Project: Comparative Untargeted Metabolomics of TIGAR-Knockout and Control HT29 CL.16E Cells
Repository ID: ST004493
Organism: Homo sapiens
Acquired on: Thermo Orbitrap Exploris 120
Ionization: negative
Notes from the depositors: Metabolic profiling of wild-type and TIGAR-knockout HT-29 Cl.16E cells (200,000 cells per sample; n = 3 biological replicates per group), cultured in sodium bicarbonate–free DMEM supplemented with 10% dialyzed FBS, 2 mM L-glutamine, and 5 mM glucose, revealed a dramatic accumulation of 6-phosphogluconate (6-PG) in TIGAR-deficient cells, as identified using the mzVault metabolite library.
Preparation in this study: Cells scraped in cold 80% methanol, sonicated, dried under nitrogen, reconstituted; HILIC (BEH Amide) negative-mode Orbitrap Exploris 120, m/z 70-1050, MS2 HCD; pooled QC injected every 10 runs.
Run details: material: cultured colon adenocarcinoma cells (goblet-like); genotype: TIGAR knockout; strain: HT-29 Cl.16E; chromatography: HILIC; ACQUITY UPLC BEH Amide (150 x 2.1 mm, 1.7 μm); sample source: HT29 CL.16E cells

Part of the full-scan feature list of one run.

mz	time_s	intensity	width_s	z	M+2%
440.1321	306	7.3e5	3	-	-
143.0462	306	5.5e5	3	-	-
160.0073	306	4.6e5	5	-	-
272.0889	306	4.5e6	4	1	-
224.0677	306	3.0e6	3	1	-
558.0645	306	1.3e6	2	1	-
307.0338	306	8.3e5	3	1	-
435.1729	306	7.5e5	2	1	-
96.9601	306	6.9e5	4	-	-
364.1178	306	5.0e5	2	-	-
281.0582	307	5.5e6	2	2	-
286.0504	307	2.1e6	6	-	-
338.0484	307	1.3e6	3	1	-
258.0554	307	9.8e5	2	1	-
424.0486	307	8.1e5	5	-	-
601.0795	307	5.3e5	2	-	-
536.1126	307	4.8e5	2	-	-
133.0143	307	6.0e6	1	-	-
168.0278	307	4.2e6	5	-	-
585.1056	307	3.1e6	2	1	9
182.0224	307	1.6e6	4	-	-
243.0986	307	9.7e5	2	-	-
256.0398	307	9.4e5	3	-	-
293.0992	307	8.4e5	2	-	-
282.0561	307	4.9e5	3	2	-
565.0917	307	5.0e5	5	-	-
198.0327	307	2.1e6	11	-	-
270.0732	307	5.6e5	4	-	-
712.1610	307	4.7e5	3	-	-
133.0143	308	6.0e6	2	-	-
336.0508	308	3.7e6	2	1	-
376.1009	308	1.9e6	2	1	-
394.0558	308	1.0e6	2	-	-
164.0387	308	7.9e5	4	-	-
609.1290	308	7.4e5	2	-	-
88.9880	308	3.4e6	2	-	-
111.0200	308	1.5e6	1	-	-
241.0119	308	2.7e6	2	1	-
319.0242	308	2.0e6	3	-	-
253.0466	308	1.7e6	7	1	-
312.8556	308	1.5e6	2	-	-
240.8708	308	1.2e6	2	-	-
209.0303	308	8.7e5	2	-	-
238.8701	308	7.9e5	2	-	-
234.8722	308	7.5e5	2	-	-
370.0379	308	6.9e5	4	-	-
191.0197	308	5.7e5	2	-	-
430.0753	308	4.8e5	3	-	-
96.9601	308	2.0e6	3	-	-
194.9058	308	1.8e6	2	-	-
273.0381	308	1.8e6	2	-	-
275.0344	308	1.0e6	4	-	-
309.8559	308	1.0e6	2	-	-
306.0485	308	1.0e6	8	-	-
310.8549	308	9.9e5	2	-	-
306.8569	308	9.8e5	1	-	-
237.8712	308	7.8e5	3	-	-
311.8562	308	6.8e5	2	-	-
314.8575	308	6.3e5	2	-	-
308.8552	308	5.6e5	2	-	-
353.0290	309	2.5e6	5	1	-
306.0403	309	1.3e6	8	-	-
402.0278	309	1.3e6	2	-	-
291.0294	309	1.2e6	3	-	-
114.9582	309	8.5e5	16	-	-
134.8946	309	6.8e5	1	-	-
95.9802	309	1.1e6	9	-	-
762.0286	309	6.2e5	2	1	-
705.9997	309	9.3e5	3	-	-
422.0255	310	1.5e6	4	-	-
96.9774	310	9.4e5	66	-	-
89.0428	310	7.7e5	23	-	-
686.0552	310	5.6e5	3	-	-
609.0823	310	5.0e6	4	1	-
212.0751	310	7.4e5	118	-	-
628.5580	310	6.4e5	2	-	-
111.0200	310	6.0e6	3	1	-
202.0788	310	4.5e6	4	-	-
563.0686	310	4.3e6	3	1	6
617.5593	310	7.3e5	2	2	-
402.9945	310	5.8e5	2	-	-
146.0459	310	2.4e6	4	-	-
281.5502	310	1.7e6	4	-	-
203.0866	310	1.6e6	3	-	-
382.0556	310	5.8e5	2	-	-
921.1016	310	5.0e5	2	-	-
164.9549	311	2.6e6	4	-	-
644.0302	311	2.3e6	4	1	-
282.0384	311	1.9e6	3	-	-
323.0287	311	1.7e6	3	1	-
151.5198	311	1.3e6	4	-	-
565.1107	311	9.4e5	3	-	-
202.0721	311	8.0e5	2	-	-
607.1066	311	7.0e5	3	-	-
650.0389	311	6.7e5	5	-	-
617.0588	311	1.0e6	3	1	-
203.0822	311	8.0e5	4	-	-
108.0125	311	5.7e5	2	-	-
566.1039	311	5.2e5	2	-	-
685.0539	311	1.6e6	3	-	-
